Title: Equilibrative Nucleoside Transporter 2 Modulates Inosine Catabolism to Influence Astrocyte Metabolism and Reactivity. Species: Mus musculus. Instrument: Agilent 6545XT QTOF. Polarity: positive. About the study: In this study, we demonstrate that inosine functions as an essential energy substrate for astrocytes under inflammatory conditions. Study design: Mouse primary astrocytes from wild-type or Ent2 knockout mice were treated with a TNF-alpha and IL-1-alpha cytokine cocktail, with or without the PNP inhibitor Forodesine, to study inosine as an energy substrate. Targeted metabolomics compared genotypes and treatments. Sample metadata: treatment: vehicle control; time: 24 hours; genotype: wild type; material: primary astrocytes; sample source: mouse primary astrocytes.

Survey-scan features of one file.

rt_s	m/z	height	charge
508	223.045	3.0e2	-
508	124.076	4.5e2	-
508	195.138	3.3e2	-
509	98.975	4.6e2	-
509	427.377	3.0e2	-
509	108.080	2.8e2	-
509	320.874	2.7e2	-
509	182.081	2.6e2	-
510	827.103	4.5e2	-
510	154.086	2.7e2	-
510	111.055	3.0e2	-
510	183.102	2.8e2	-
511	142.142	2.8e2	-
512	123.055	2.8e2	-
512	121.064	2.7e2	-
513	111.044	2.8e2	-
514	152.070	4.1e2	-
514	901.928	4.3e2	-
514	138.951	3.0e2	-
514	251.982	2.8e2	-
515	165.054	3.0e2	-
516	114.110	5.0e2	-
517	337.141	3.7e2	-
518	130.142	3.1e2	-
518	195.138	3.1e2	-
519	251.982	3.2e2	-
520	344.146	6.1e2	-
520	73.085	3.9e2	-
521	686.283	4.2e2	-
522	182.081	3.8e2	-
522	107.086	3.7e2	-
523	195.123	3.0e2	-
523	121.040	3.0e2	-
523	140.126	2.5e2	-
523	128.126	2.5e2	-
524	263.146	8.4e2	-
524	174.160	7.2e2	-
524	511.198	3.9e2	-
524	183.102	3.1e2	-
524	175.119	2.6e2	-
525	124.077	4.3e2	-
525	153.138	3.8e2	-
525	111.044	3.1e2	-
525	112.076	3.9e2	-
525	447.343	3.0e2	-
526	130.142	3.4e2	-
526	251.982	2.6e2	-
527	707.262	4.0e2	-
528	400.648	5.1e2	-
529	123.055	3.6e2	-
529	165.054	3.3e2	-
530	115.076	4.2e2	-
530	195.137	3.1e2	-
530	154.086	2.4e2	-
531	98.060	2.6e2	-
532	101.060	4.5e2	-
532	375.098	3.0e2	-
532	142.142	2.8e2	-
533	94.065	3.3e2	-
534	275.207	4.2e2	-
534	123.117	2.7e2	-
534	175.119	3.7e2	-
535	55.054	4.5e2	-
535	156.139	4.2e2	-
535	111.044	3.0e2	-
536	139.075	5.7e2	-
536	195.123	3.0e2	-
537	320.873	3.1e2	-
538	100.076	4.4e2	-
538	142.122	2.5e2	-
538	77.038	6.3e2	-
539	109.065	4.8e2	-
539	129.102	3.9e2	-
540	124.076	4.8e2	-
540	138.951	4.0e2	-
540	108.080	2.8e2	-
540	391.284	2.8e2	-
540	121.064	2.7e2	-
541	153.138	3.8e2	-
541	413.265	3.6e2	-
541	195.122	3.4e2	-
541	55.054	3.3e2	-
541	152.070	3.9e2	-
541	202.105	3.4e2	-
541	375.097	2.7e2	-
542	125.071	3.4e2	-
543	430.160	3.2e2	-
543	165.054	3.1e2	-
544	252.162	6.5e2	-
544	108.044	3.7e2	-
544	183.102	2.9e2	-
546	73.085	3.0e2	-
546	143.154	2.7e2	-
546	136.062	4.3e2	-
548	251.981	3.4e2	-
548	165.054	2.8e2	-
548	182.081	3.5e2	-
549	128.126	2.7e2	-
550	330.232	3.7e2	-
550	119.087	3.5e2	-
551	101.060	3.4e2	-
551	125.071	3.2e2	-
551	130.085	2.3e2	-
551	425.362	3.3e2	-
552	413.265	3.4e2	-
552	136.062	3.1e2	-
552	391.283	2.8e2	-
553	202.106	3.3e2	-
553	375.098	2.5e2	-
554	222.113	7.9e2	-
554	225.131	6.9e2	-
554	124.076	4.6e2	-
554	430.160	3.5e2	-
555	79.054	4.5e2	-
555	121.040	3.2e2	-
558	55.054	4.3e2	-
558	183.102	3.2e2	-
558	337.141	3.2e2	-
559	125.096	3.1e2	-
559	195.138	3.4e2	-
560	115.076	4.2e2	-
561	320.874	3.2e2	-
561	129.102	3.1e2	-
561	619.181	2.6e2	-
562	103.955	3.3e2	-
563	119.087	3.4e2	-
563	375.098	2.5e2	-
563	125.071	3.8e2	-
563	202.105	3.4e2	-
564	107.086	4.4e2	-
564	251.982	2.7e2	-
565	100.076	4.7e2	-
565	84.045	4.0e2	-
565	153.138	3.4e2	-
565	55.054	3.4e2	-
566	123.117	3.3e2	-
566	116.071	2.6e2	-
566	195.122	4.3e2	-
566	155.107	3.8e2	-
566	170.118	3.3e2	-
567	152.071	3.3e2	-
568	125.096	3.3e2	-
569	202.105	2.8e2	-
570	111.044	3.1e2	-
570	359.123	7.4e2	-
570	195.138	3.3e2	-
571	82.914	5.5e2	-
572	160.901	4.1e2	-
572	152.070	3.2e2	-
572	137.097	3.7e2	-
572	121.064	3.3e2	-
572	165.054	3.3e2	-
573	129.102	3.7e2	-
573	430.161	3.5e2	-
573	138.951	5.0e2	-
573	330.231	2.5e2	-
574	121.040	3.4e2	-
574	94.065	3.2e2	-
574	343.145	3.4e2	-
575	182.081	4.4e2	-
575	119.087	3.3e2	-
576	180.998	7.9e2	-
576	103.955	3.4e2	-
576	154.086	3.4e2	-
576	195.138	3.1e2	-
577	101.060	4.6e2	-
577	427.376	2.6e2	-
578	116.071	3.6e2	-
579	107.086	3.7e2	-
579	112.076	3.6e2	-
579	136.062	4.1e2	-
580	121.040	3.3e2	-
580	436.113	2.3e2	-
581	109.065	4.5e2	-
581	103.955	3.1e2	-
582	141.091	2.8e2	-
582	123.117	3.3e2	-
583	119.087	3.2e2	-
583	148.097	2.4e2	-
584	337.141	3.4e2	-
585	108.044	3.5e2	-
585	202.106	3.1e2	-
585	154.086	3.0e2	-
585	143.154	2.8e2	-
586	195.138	3.1e2	-
587	125.071	3.7e2	-
587	152.070	3.4e2	-
587	195.122	4.4e2	-
588	55.054	4.1e2	-
589	160.901	3.6e2	-
589	136.062	3.2e2	-
589	165.054	3.1e2	-
590	124.076	4.1e2	-
590	135.044	2.6e2	-
591	111.044	2.6e2	-
591	101.060	4.3e2	-
591	129.102	3.5e2	-
592	142.122	3.5e2	-
592	94.065	3.4e2	-
593	128.070	5.3e2	-
594	103.955	3.3e2	-
595	107.086	5.3e2	-
595	108.044	3.6e2	-
596	78.985	1.1e3	-
596	205.035	6.2e2	-
596	155.108	3.1e2	-
597	109.065	4.5e2	-
597	115.076	4.5e2	-
597	119.087	3.1e2	-
598	121.040	3.3e2	-
598	337.141	2.6e2	-
598	112.076	3.7e2	-
599	195.138	3.6e2	-
599	79.054	4.5e2	-
599	116.071	4.0e2	-
599	165.054	3.4e2	-
600	202.106	3.3e2	-
600	125.071	3.4e2	-
601	430.160	3.8e2	-
601	251.982	3.2e2	-
601	170.118	3.0e2	-
601	154.086	2.9e2	-
602	137.097	3.9e2	-
603	391.284	3.4e2	-
604	112.076	3.5e2	-
605	84.045	4.1e2	-
605	108.044	3.7e2	-
606	156.961	5.3e2	-
606	153.138	3.5e2	-
606	103.955	2.8e2	-
607	152.070	3.8e2	-
607	438.100	3.0e2	-
607	119.087	3.2e2	-
607	125.071	2.6e2	-
608	184.073	3.1e2	-
608	170.118	3.0e2	-
608	288.088	2.8e2	-
608	139.095	2.5e2	-
609	55.054	3.9e2	-
609	137.097	4.2e2	-
609	123.055	3.4e2	-
610	124.077	4.8e2	-
610	223.045	4.2e2	-
611	70.066	4.7e2	-
611	79.054	4.4e2	-
612	98.975	4.0e2	-
612	195.138	4.0e2	-
612	337.141	3.4e2	-
612	123.116	2.6e2	-
612	243.218	4.5e2	-
612	183.102	3.2e2	-
613	103.955	3.6e2	-
613	128.126	2.3e2	-
614	116.071	4.0e2	-
614	165.054	3.5e2	-
614	153.138	2.9e2	-
614	427.377	2.6e2	-
614	108.080	3.1e2	-
615	195.122	4.6e2	-
615	125.095	3.4e2	-
615	430.160	3.0e2	-
616	156.139	4.2e2	-
616	119.087	3.6e2	-
617	281.048	7.7e2	-
617	200.095	2.7e2	-
618	143.154	2.8e2	-
618	125.071	4.8e2	-
619	124.077	4.5e2	-
619	184.073	3.6e2	-
619	109.065	3.8e2	-
619	202.105	3.3e2	-
620	111.081	7.1e2	-
621	119.087	3.4e2	-
621	288.088	2.8e2	-
621	436.113	3.4e2	-
621	103.955	3.3e2	-
622	183.102	3.6e2	-
623	55.054	3.7e2	-
623	212.095	6.0e2	-
623	108.044	3.8e2	-
624	170.117	3.3e2	-
625	251.982	2.9e2	-
626	184.073	3.8e2	-
626	129.102	3.7e2	-
626	142.122	3.1e2	-
627	103.955	2.9e2	-
629	121.064	3.7e2	-
629	155.107	3.5e2	-
630	109.064	4.9e2	-
630	195.122	3.7e2	-
630	98.975	3.0e2	-
630	269.135	2.3e2	-
631	83.050	3.1e2	-
631	125.071	3.5e2	-
631	170.117	3.2e2	-
632	235.060	6.2e2	-
632	125.095	3.1e2	-
633	200.095	2.4e2	-
634	108.080	3.0e2	-
634	165.054	2.9e2	-
634	121.039	2.5e2	-
635	391.284	3.2e2	-
635	84.045	3.5e2	-
635	111.044	2.9e2	-
635	143.154	2.5e2	-
637	100.076	4.5e2	-
637	137.097	3.6e2	-
637	430.160	2.9e2	-
638	112.076	3.8e2	-
638	436.112	3.4e2	-
638	382.877	2.8e2	-
639	123.055	3.7e2	-
639	427.376	3.3e2	-
641	84.045	4.0e2	-
641	108.044	3.5e2	-
641	109.064	4.2e2	-
641	223.045	4.1e2	-
642	129.102	4.1e2	-
642	124.077	4.6e2	-
642	143.154	2.8e2	-
643	123.117	3.4e2	-
643	153.138	3.2e2	-
644	119.087	3.7e2	-
644	337.141	3.0e2	-
645	114.091	2.5e2	-
645	203.222	4.9e2	-
645	320.873	2.7e2	-
646	251.982	3.3e2	-
646	154.086	2.5e2	-
647	288.087	3.4e2	-
647	115.076	3.4e2	-
647	195.138	3.7e2	-
647	170.118	3.2e2	-
648	121.040	2.7e2	-
648	103.955	3.5e2	-
649	109.064	4.5e2	-
650	85.065	2.6e2	-
651	184.074	2.4e2	-
652	129.102	3.2e2	-
652	142.122	2.9e2	-
652	337.141	2.4e2	-
653	55.054	4.1e2	-
653	108.044	3.5e2	-
653	121.040	3.1e2	-
654	152.070	4.3e2	-
654	427.377	2.7e2	-
654	165.054	3.2e2	-
655	183.102	3.6e2	-
655	337.142	2.7e2	-
656	267.119	2.9e2	-
656	202.106	3.3e2	-
656	430.160	3.0e2	-
657	109.065	4.2e2	-
657	95.060	3.2e2	-
657	154.086	2.8e2	-
658	142.122	2.9e2	-
658	84.045	4.2e2	-
660	93.070	7.6e2	-
660	135.044	2.5e2	-
661	337.141	2.5e2	-
661	116.071	3.7e2	-
661	251.982	2.9e2	-
662	119.087	4.0e2	-
662	70.066	2.5e2	-
663	619.180	3.0e2	-
664	202.105	3.1e2	-
664	160.901	2.9e2	-
664	98.975	2.9e2	-
665	121.040	2.4e2	-
665	382.877	3.0e2	-
666	200.094	3.7e2	-
666	183.101	3.4e2	-
667	182.081	3.4e2	-
668	195.122	3.7e2	-
668	170.118	3.1e2	-
669	107.086	3.5e2	-
669	98.975	3.3e2	-
669	251.982	2.4e2	-
670	288.087	2.8e2	-
670	160.901	2.6e2	-
670	70.066	3.6e2	-
670	430.160	3.5e2	-
671	55.054	3.7e2	-
671	124.077	3.8e2	-
672	111.081	5.8e2	-
672	123.117	3.8e2	-
673	165.054	4.0e2	-
674	337.141	2.6e2	-
674	194.117	9.7e2	-
674	109.064	4.2e2	-
674	111.044	2.9e2	-
674	121.040	2.8e2	-
675	200.094	3.3e2	-
675	419.088	2.6e2	-
676	166.086	2.7e2	-
677	139.095	2.5e2	-
677	320.874	3.2e2	-
678	124.077	4.4e2	-
679	153.138	3.3e2	-
679	100.076	4.9e2	-
